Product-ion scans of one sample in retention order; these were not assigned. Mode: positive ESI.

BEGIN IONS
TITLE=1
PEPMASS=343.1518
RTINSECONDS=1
105.0326 30
106.0345 6
163.0746 100
164.0769 15
END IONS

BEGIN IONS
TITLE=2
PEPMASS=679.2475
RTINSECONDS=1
337.1035 47
338.1065 10
365.1348 100
366.1373 28
367.1333 6
520.6733 4
END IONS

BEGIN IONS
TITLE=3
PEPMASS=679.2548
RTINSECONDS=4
149.0691 4
337.1044 51
338.1056 16
340.1136 5
365.1342 100
366.1401 18
367.1371 8
END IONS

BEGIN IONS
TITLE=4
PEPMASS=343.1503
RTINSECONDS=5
105.0329 46
106.0342 7
163.0743 100
164.0781 18
END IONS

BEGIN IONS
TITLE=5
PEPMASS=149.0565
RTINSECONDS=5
104.0701 5
105.0323 41
106.0335 5
110.9776 7
111.0844 6
126.0423 5
128.0231 5
128.9471 8
132.0014 5
134.9483 5
138.0469 7
147.0455 5
149.0599 100
END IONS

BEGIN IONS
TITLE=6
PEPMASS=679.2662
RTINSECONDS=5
337.1013 61
338.1046 17
365.1336 100
366.1394 34
367.1451 7
END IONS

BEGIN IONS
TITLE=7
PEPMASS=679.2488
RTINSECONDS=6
337.1015 61
338.1075 10
365.1349 100
366.1363 25
END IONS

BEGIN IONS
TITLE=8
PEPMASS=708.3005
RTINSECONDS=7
238.1022 5
365.1346 100
366.1385 26
367.1372 17
368.1348 4
379.9891 5
398.9901 4
425.1756 4
471.1377 7
553.6010 5
637.5453 5
641.7741 4
704.7284 4
END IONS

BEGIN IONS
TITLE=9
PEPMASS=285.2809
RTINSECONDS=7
97.0612 8
97.0984 7
100.9502 7
125.0967 7
125.1355 7
139.1084 9
157.1208 7
173.1519 11
179.9033 7
215.1935 7
247.2392 8
249.0374 9
251.1202 7
265.2584 8
266.2568 7
267.2273 8
283.1602 9
285.2778 100
END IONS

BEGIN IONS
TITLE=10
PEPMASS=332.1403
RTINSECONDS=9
105.0325 31
149.0587 100
150.0596 16
267.0063 4
274.9886 4
286.0398 6
315.1194 9
316.1119 4
323.0745 4
END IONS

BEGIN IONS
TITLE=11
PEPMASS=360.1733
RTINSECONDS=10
105.0327 25
163.0739 100
164.0778 19
343.1507 6
END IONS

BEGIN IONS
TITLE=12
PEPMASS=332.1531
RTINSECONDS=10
102.9475 5
105.0335 29
106.0353 11
144.9496 5
149.0592 100
149.1250 6
150.0616 21
151.0624 6
152.0968 5
154.9270 5
179.0004 5
187.1073 5
200.9941 6
233.0489 5
258.0258 4
285.0732 5
297.0721 5
315.1179 9
END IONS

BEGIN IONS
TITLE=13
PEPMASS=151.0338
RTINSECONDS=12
105.0304 5
110.0077 100
110.9775 5
111.0092 24
112.0058 15
128.0183 90
129.0199 24
130.0163 25
146.0285 23
147.0291 6
148.0267 6
149.0567 11
END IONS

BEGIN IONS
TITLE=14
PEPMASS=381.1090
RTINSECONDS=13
113.9879 8
143.0506 5
197.0758 5
198.0874 7
203.0511 53
233.0034 5
236.0389 12
247.0318 5
251.0257 5
251.9716 5
262.9866 6
275.1084 7
276.0834 6
301.9960 5
305.0579 6
328.0752 7
350.9977 5
381.1087 100
END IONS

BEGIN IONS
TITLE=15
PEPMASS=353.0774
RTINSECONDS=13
108.0213 9
158.0275 10
175.1169 12
176.1042 14
198.0832 14
200.0375 11
203.0463 11
235.9747 9
242.0406 9
264.0937 8
267.0452 12
268.9688 8
276.0908 10
278.0905 8
301.0742 8
308.9717 11
326.0796 8
353.0778 100
END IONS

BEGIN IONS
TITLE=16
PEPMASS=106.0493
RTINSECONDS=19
104.0114 7
104.1065 100
106.0491 64
END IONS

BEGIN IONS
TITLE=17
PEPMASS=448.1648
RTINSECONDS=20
106.0489 78
121.0417 9
132.1020 100
133.1006 19
134.0453 9
149.0602 11
155.0188 9
159.0746 12
163.0743 40
167.0457 8
204.1036 9
205.1161 9
253.0646 9
275.1731 9
310.0961 10
316.1396 15
317.1625 10
318.9814 9
END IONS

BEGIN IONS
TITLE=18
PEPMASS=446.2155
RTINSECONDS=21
86.0940 7
104.9217 7
106.0497 41
132.1011 100
133.1073 9
149.0561 20
159.0797 7
163.0770 10
178.0600 7
268.1054 8
272.1572 8
277.1489 7
286.1081 7
316.1331 7
344.1578 8
388.8452 8
402.1852 7
444.2024 8
END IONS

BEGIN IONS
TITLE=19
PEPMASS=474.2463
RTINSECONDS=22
105.0328 14
130.0492 13
132.1008 100
133.1039 7
139.0508 4
163.0747 34
164.0782 6
343.1560 10
END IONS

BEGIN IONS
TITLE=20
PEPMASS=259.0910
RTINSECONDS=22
130.0495 100
131.0532 7
132.1006 99
133.1058 5
257.2448 12
END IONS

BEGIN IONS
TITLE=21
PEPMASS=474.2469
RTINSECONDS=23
105.0323 20
112.0967 5
130.0525 7
132.1012 100
133.1035 11
163.0746 50
164.0761 6
202.9806 4
229.0058 5
240.1127 4
265.0769 5
317.0636 5
323.1783 4
325.1147 5
337.1015 4
343.0537 5
343.1508 9
348.0503 5
END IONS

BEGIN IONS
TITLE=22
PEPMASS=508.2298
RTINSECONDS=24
103.0545 9
107.0494 4
120.0798 39
121.0827 7
131.0487 9
141.0507 4
149.0595 5
159.1124 4
163.0718 11
166.0855 100
167.0877 10
204.0173 4
316.1226 4
322.0784 4
337.1016 4
357.1405 4
506.2127 4
END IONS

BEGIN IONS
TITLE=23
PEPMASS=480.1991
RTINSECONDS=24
103.0533 8
114.0544 9
115.0715 7
119.0443 8
120.0797 46
121.0386 57
122.0391 8
132.0985 7
134.0492 7
139.0485 58
166.0848 100
182.0786 16
192.0675 7
230.1143 7
231.0048 8
248.0767 7
259.0872 8
274.1223 8
END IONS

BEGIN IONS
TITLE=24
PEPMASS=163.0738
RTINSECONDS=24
91.0528 6
103.0539 21
105.0336 12
120.0798 100
123.0426 9
131.0478 5
149.0598 5
163.0746 11
END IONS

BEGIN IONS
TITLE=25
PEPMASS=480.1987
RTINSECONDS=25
90.0550 11
95.0485 11
103.0514 14
120.0794 81
121.0393 41
121.0822 10
123.0405 9
131.0540 10
136.0755 12
139.0478 36
166.0857 100
167.0891 21
175.0118 9
182.0806 9
185.0841 9
277.1160 9
337.1003 11
346.1206 10
END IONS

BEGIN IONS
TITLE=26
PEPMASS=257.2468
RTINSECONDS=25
98.9824 5
118.0486 5
123.0802 6
127.0331 6
130.0477 100
133.1025 6
152.9833 6
163.0764 6
169.0458 7
203.0514 5
204.0243 7
206.0883 7
210.0516 5
231.9940 6
241.0829 9
244.0909 7
249.1425 6
257.2445 22
END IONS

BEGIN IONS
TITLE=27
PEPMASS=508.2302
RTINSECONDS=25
103.0552 11
105.0338 13
120.0803 100
121.0805 12
151.0493 8
163.0742 17
166.0852 100
167.0867 17
210.0748 8
245.0705 8
249.0862 8
256.0467 8
267.0887 9
268.1072 8
271.1385 8
328.1332 8
363.0299 10
407.0527 10
END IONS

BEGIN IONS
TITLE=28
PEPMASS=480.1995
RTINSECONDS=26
103.0537 14
120.0804 62
121.0378 21
121.0842 12
139.0484 33
166.0222 8
166.0847 100
167.0919 14
182.0850 11
197.0788 8
199.0262 8
240.0575 8
253.9893 8
317.9778 8
329.1027 8
350.1345 8
358.0995 8
419.0774 8
END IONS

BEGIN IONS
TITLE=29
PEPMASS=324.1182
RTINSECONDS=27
98.0589 9
120.0794 19
132.1021 15
149.0626 10
150.0633 13
152.0553 9
166.0839 33
177.0913 10
192.0764 100
193.0814 14
195.1216 8
234.1431 8
235.1268 9
267.2679 12
285.2802 26
303.2858 18
322.1217 12
324.1203 20
END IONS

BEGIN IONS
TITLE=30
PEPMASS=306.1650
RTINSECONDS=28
132.1009 100
133.1071 19
147.0775 18
166.0876 35
169.0381 11
171.1160 11
175.0677 56
176.0760 14
185.1214 10
189.0432 11
189.1225 13
219.1367 30
245.0705 10
283.0552 11
287.0226 10
288.1535 22
304.1690 18
306.1678 53
END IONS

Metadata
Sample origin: Homo sapiens
Mass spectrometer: maXis
Preparation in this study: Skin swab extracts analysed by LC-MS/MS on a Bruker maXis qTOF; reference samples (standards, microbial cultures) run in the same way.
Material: skin swab
Dataset: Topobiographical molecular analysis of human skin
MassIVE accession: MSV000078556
